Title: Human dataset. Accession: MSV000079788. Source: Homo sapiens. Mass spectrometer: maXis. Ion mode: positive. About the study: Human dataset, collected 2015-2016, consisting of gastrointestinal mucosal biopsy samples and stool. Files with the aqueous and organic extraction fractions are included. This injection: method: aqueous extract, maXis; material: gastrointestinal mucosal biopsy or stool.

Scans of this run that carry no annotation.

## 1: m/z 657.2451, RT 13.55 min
657.248(100)
264.266(17)
204.083(14)
462.156(14)
222.077(13)
321.237(13)
116.080(12)
215.083(11)
282.276(11)
586.594(11)
339.144(11)
654.422(11)
322.232(10)
617.155(10)
133.011(10)
617.523(10)
142.081(10)
294.913(10)
654.926(10)
616.163(9)
370.796(9)
123.113(9)

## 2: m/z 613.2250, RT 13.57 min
613.224(100)
189.096(7)
148.047(5)
211.092(5)
550.435(4)
209.029(4)
351.166(4)
611.412(4)
345.778(4)
121.100(4)
178.095(4)
190.095(4)
414.971(4)
496.166(4)
261.163(4)
429.169(4)
487.008(4)
557.645(4)
264.262(4)
329.186(4)
505.333(4)
390.061(4)

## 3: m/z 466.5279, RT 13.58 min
466.529(100)
329.165(15)
464.332(13)
158.961(12)
211.806(12)
109.096(11)
142.962(11)
169.052(11)
199.002(11)
464.988(11)
183.986(11)
279.030(10)
371.419(10)
98.970(10)
96.957(10)
357.752(10)
298.349(10)
361.333(10)
139.995(10)
181.054(10)
285.965(10)
301.140(10)

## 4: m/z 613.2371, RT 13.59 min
613.234(100)
147.045(2)
282.052(2)
246.913(2)
189.114(2)
373.248(2)
193.087(2)
558.201(2)
78.897(2)
265.109(2)
610.931(2)
239.148(2)
138.090(2)
249.079(2)
611.380(2)
255.231(2)
373.778(2)
190.093(2)
268.114(2)
568.368(2)
611.424(2)
105.071(2)

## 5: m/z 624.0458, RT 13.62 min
622.042(100)
540.016(13)
477.998(6)
558.029(6)
393.978(3)
476.003(3)
624.045(3)
455.997(3)
415.981(3)
331.961(3)
413.985(2)

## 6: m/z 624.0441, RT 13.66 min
622.040(100)
540.015(13)
477.998(6)
558.025(6)
393.977(4)
476.001(3)
455.996(3)
624.043(3)
413.983(3)
415.979(3)
541.020(2)

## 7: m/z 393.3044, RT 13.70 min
393.302(100)
149.026(64)
134.101(50)
184.075(36)
264.277(23)
323.264(23)
254.193(22)
151.154(22)
357.151(21)
135.099(20)
203.075(20)
184.889(20)
199.032(20)
189.013(19)
262.257(19)
200.070(18)
350.262(18)
174.994(18)
116.979(17)
232.060(17)
391.214(17)
261.171(17)

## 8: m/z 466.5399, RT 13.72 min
466.544(100)
464.432(12)
214.255(10)
194.128(10)
221.091(10)
329.139(10)
154.847(9)
242.123(9)
298.358(9)
420.387(9)
411.005(9)
297.727(9)
403.197(9)
109.103(8)
240.270(8)
199.014(8)
340.120(8)
176.991(8)
181.060(8)
182.980(8)
197.131(8)
151.076(8)

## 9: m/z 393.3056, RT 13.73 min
393.304(100)
134.099(40)
323.259(23)
95.086(22)
176.109(22)
68.052(19)
281.176(16)
323.324(15)
326.915(15)
349.143(15)
135.102(15)
78.932(15)
156.176(15)
266.084(14)
144.108(14)
168.142(14)
107.084(14)
152.992(13)
179.177(13)
391.206(13)
195.011(12)
336.188(12)

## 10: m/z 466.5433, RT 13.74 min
466.544(100)
175.150(11)
298.359(11)
325.038(11)
207.144(10)
156.985(9)
181.052(9)
130.932(9)
273.111(9)
395.234(9)
285.968(9)
113.061(9)
171.041(9)
178.847(8)
381.893(8)
199.132(8)
315.974(8)
215.252(8)
329.168(8)
109.075(7)
184.892(7)
192.046(7)

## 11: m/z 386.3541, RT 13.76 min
386.353(100)
155.860(11)
287.204(11)
116.954(11)
177.061(11)
374.944(11)
343.320(10)
101.065(10)
341.206(9)
167.155(9)
125.095(9)
318.118(9)
176.076(8)
310.160(8)
327.230(8)
325.180(8)
119.086(8)
213.061(8)
215.062(8)
340.362(8)
286.805(8)
299.065(8)

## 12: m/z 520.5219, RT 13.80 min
264.277(100)
282.287(26)
351.258(15)
190.910(14)
265.280(13)
129.898(11)
299.107(11)
158.092(10)
520.514(10)
365.772(10)
197.014(10)
139.130(9)
194.999(9)
359.239(9)
95.086(9)
446.154(9)
297.093(9)
303.229(9)
517.470(9)
179.011(9)
235.061(9)
281.094(9)

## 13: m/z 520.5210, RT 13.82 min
264.275(100)
252.279(19)
282.283(14)
265.275(12)
214.997(9)
216.927(8)
517.395(8)
203.181(7)
281.166(7)
158.023(7)
256.269(6)
111.041(6)
351.260(6)
213.156(6)
240.256(6)
243.211(6)
267.110(6)
289.943(6)
438.826(6)
253.287(6)
233.007(6)
447.320(6)

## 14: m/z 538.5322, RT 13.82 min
264.275(100)
282.284(18)
252.275(14)
265.278(14)
283.290(4)
520.517(3)
266.279(3)
236.244(3)
253.278(2)
521.526(2)

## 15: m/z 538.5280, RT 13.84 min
264.273(100)
265.277(34)
252.274(22)
282.283(20)
283.284(7)
253.274(7)
535.333(5)
520.515(5)
256.271(4)
536.380(4)
254.256(3)
522.531(3)
123.122(3)
236.240(3)
266.271(3)
143.969(3)
536.333(3)
135.118(3)
491.510(3)
121.104(3)
91.118(2)
118.093(2)

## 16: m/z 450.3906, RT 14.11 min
450.391(100)
447.269(9)
448.264(9)
184.882(8)
107.962(7)
319.150(7)
276.815(7)
169.017(7)
148.079(6)
157.075(6)
305.267(6)
170.091(6)
249.060(6)
302.817(6)
355.284(6)
280.272(6)
123.113(5)
126.891(5)
331.135(5)
448.371(5)
177.984(5)
379.311(5)

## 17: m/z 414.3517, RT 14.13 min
414.352(100)
247.966(10)
229.951(9)
225.109(9)
255.119(9)
412.173(9)
164.017(9)
168.090(9)
287.218(9)
213.143(8)
271.135(8)
412.386(8)
371.191(8)
398.312(8)
412.287(8)
398.360(7)
255.201(7)
399.221(7)
275.077(7)
325.203(7)
107.964(7)
189.007(7)

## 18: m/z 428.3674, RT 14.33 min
428.367(100)
413.350(16)
250.205(12)
174.100(11)
385.218(11)
158.965(11)
407.045(10)
261.147(10)
292.115(10)
137.088(10)
109.056(9)
110.057(9)
185.135(9)
311.284(9)
212.238(9)
327.210(9)
372.321(8)
216.127(8)
176.054(8)
255.048(8)
212.027(7)
232.062(7)

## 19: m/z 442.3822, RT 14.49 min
442.381(100)
355.246(8)
335.064(7)
328.216(7)
175.132(6)
196.967(6)
206.877(6)
269.040(6)
327.254(5)
257.179(5)
305.139(5)
117.065(5)
118.076(5)
200.976(5)
315.178(5)
167.096(5)
174.058(5)
175.027(4)
223.084(4)
173.003(4)
352.151(4)
434.382(4)

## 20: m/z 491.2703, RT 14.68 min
491.271(100)
489.396(17)
489.284(15)
158.956(14)
345.172(13)
332.245(12)
148.025(12)
184.060(11)
187.024(11)
268.071(11)
433.225(11)
131.998(11)
208.901(11)
408.762(11)
165.122(10)
116.065(9)
421.245(9)
243.123(9)
284.134(9)
324.200(9)
184.105(9)
425.204(8)

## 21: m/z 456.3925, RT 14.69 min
456.394(100)
356.284(7)
297.921(7)
454.418(6)
91.049(6)
169.028(5)
184.122(5)
379.321(5)
282.101(5)
121.018(5)
251.220(5)
356.164(5)
124.042(5)
230.139(5)
400.438(5)
340.300(4)
395.225(4)
387.760(4)
409.204(4)
416.121(4)
158.949(4)
164.105(4)

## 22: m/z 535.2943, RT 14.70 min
535.294(100)
533.320(20)
366.143(16)
234.061(15)
509.472(15)
351.203(14)
120.074(13)
218.917(13)
230.112(13)
301.130(13)
332.822(12)
158.954(12)
102.068(12)
494.288(12)
214.062(11)
365.144(11)
273.080(10)
132.094(9)
372.193(9)
526.052(9)
233.064(9)
533.449(9)

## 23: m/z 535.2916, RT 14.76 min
535.293(100)
533.305(18)
158.954(16)
533.453(15)
306.257(13)
273.790(12)
201.949(12)
273.061(12)
475.416(11)
229.913(11)
533.488(11)
231.044(10)
343.201(10)
475.988(10)
437.235(10)
449.195(10)
175.021(10)
237.978(9)
232.054(9)
247.082(9)
298.000(9)
323.982(9)

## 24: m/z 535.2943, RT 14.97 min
535.295(100)
533.305(23)
399.373(20)
371.235(17)
99.053(16)
238.936(16)
381.131(16)
162.984(15)
319.167(15)
343.194(15)
403.223(14)
263.060(13)
375.167(13)
233.037(13)
366.143(13)
271.097(12)
184.880(12)
380.014(12)
221.140(11)
297.153(11)
325.996(11)
399.226(11)

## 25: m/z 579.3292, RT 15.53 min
579.334(100)
327.216(38)
577.380(24)
373.222(14)
409.196(14)
503.289(12)
162.990(12)
162.048(11)
569.939(11)
355.239(11)
344.212(10)
418.937(10)
302.132(10)
267.187(10)
365.228(10)
91.049(10)
320.041(10)
338.909(10)
189.024(9)
274.122(9)
329.217(9)
376.216(9)

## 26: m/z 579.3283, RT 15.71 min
579.328(100)
373.221(20)
410.163(16)
240.000(16)
248.970(15)
170.966(14)
577.460(14)
509.236(14)
328.211(13)
255.079(12)
508.277(12)
576.420(12)
327.212(12)
353.237(12)
474.249(11)
209.084(11)
247.079(11)
497.268(11)
243.161(11)
534.224(11)
577.308(11)
577.357(11)

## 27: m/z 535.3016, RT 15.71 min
535.300(100)
184.969(25)
365.132(19)
505.069(17)
254.051(15)
495.421(15)
532.456(14)
451.259(14)
322.964(14)
533.498(14)
315.023(14)
416.260(14)
533.321(13)
495.267(13)
371.094(13)
199.050(12)
329.127(12)
346.212(12)
198.095(12)
207.045(12)
288.011(12)
401.120(12)

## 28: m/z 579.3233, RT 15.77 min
579.322(100)
374.000(30)
327.209(20)
204.242(12)
577.312(12)
373.219(11)
165.035(11)
189.051(11)
191.060(10)
315.131(9)
344.212(9)
409.155(9)
294.158(9)
309.129(9)
352.944(9)
309.248(8)
174.006(8)
203.017(8)
207.170(8)
225.981(8)
263.124(8)
461.315(8)

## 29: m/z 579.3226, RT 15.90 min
579.321(100)
409.171(16)
157.091(16)
425.169(12)
263.962(12)
420.237(12)
156.071(11)
132.984(11)
381.137(10)
493.212(10)
343.143(10)
423.122(9)
444.139(9)
397.244(9)
496.338(9)
327.203(9)
443.302(9)
576.844(9)
167.986(8)
374.218(8)
399.784(8)
433.335(8)

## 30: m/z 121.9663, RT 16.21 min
107.059(100)
103.959(45)
107.075(44)
95.023(33)
104.056(30)
106.990(24)
105.953(22)
106.850(21)
108.067(20)
48.929(18)
109.048(18)
106.067(12)
121.969(12)

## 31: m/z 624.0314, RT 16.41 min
622.029(100)
540.005(15)
558.017(5)
477.988(4)
455.986(4)
393.970(4)
475.993(3)
624.033(2)
413.977(2)
415.973(2)
331.951(2)

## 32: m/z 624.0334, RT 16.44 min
622.029(100)
540.006(12)
477.988(4)
558.016(4)
393.970(3)
624.033(2)
455.986(2)
415.972(2)

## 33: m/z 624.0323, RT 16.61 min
622.029(100)
540.005(15)
477.988(6)
558.015(4)
455.987(3)
475.993(3)
393.970(3)
415.973(3)
413.975(2)
624.034(2)
331.952(2)

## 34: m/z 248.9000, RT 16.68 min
115.958(100)
133.969(42)
148.085(23)
96.939(10)
113.964(10)
154.012(10)
186.972(10)
161.123(10)
215.180(10)
130.025(9)
97.971(9)
174.930(9)
155.969(9)
193.914(9)
232.985(9)
125.089(9)
236.885(9)
190.873(9)
124.086(9)
154.054(8)
210.930(8)
95.974(8)

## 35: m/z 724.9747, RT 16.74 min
701.961(100)
703.961(36)
702.963(21)
582.010(19)
711.954(17)
705.955(14)
681.953(14)
129.100(14)
724.981(13)
622.032(12)
683.945(12)
685.956(12)
396.016(11)
189.035(11)
282.880(11)
702.106(11)
546.902(11)
204.112(11)
296.162(10)
541.007(10)
602.017(10)
310.213(10)

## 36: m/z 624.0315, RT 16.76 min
622.029(100)
540.006(12)
477.989(4)
558.015(4)
393.970(3)
624.031(3)
455.984(3)
475.992(2)
413.975(2)

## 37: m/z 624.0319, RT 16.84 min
622.029(100)
540.004(10)
477.987(5)
558.015(4)
393.970(3)
475.991(2)
455.987(2)

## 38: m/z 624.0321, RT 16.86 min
622.029(100)
540.004(12)
558.014(4)
477.987(4)
393.969(3)
475.993(3)
624.031(2)
415.971(2)
455.987(2)
413.976(2)
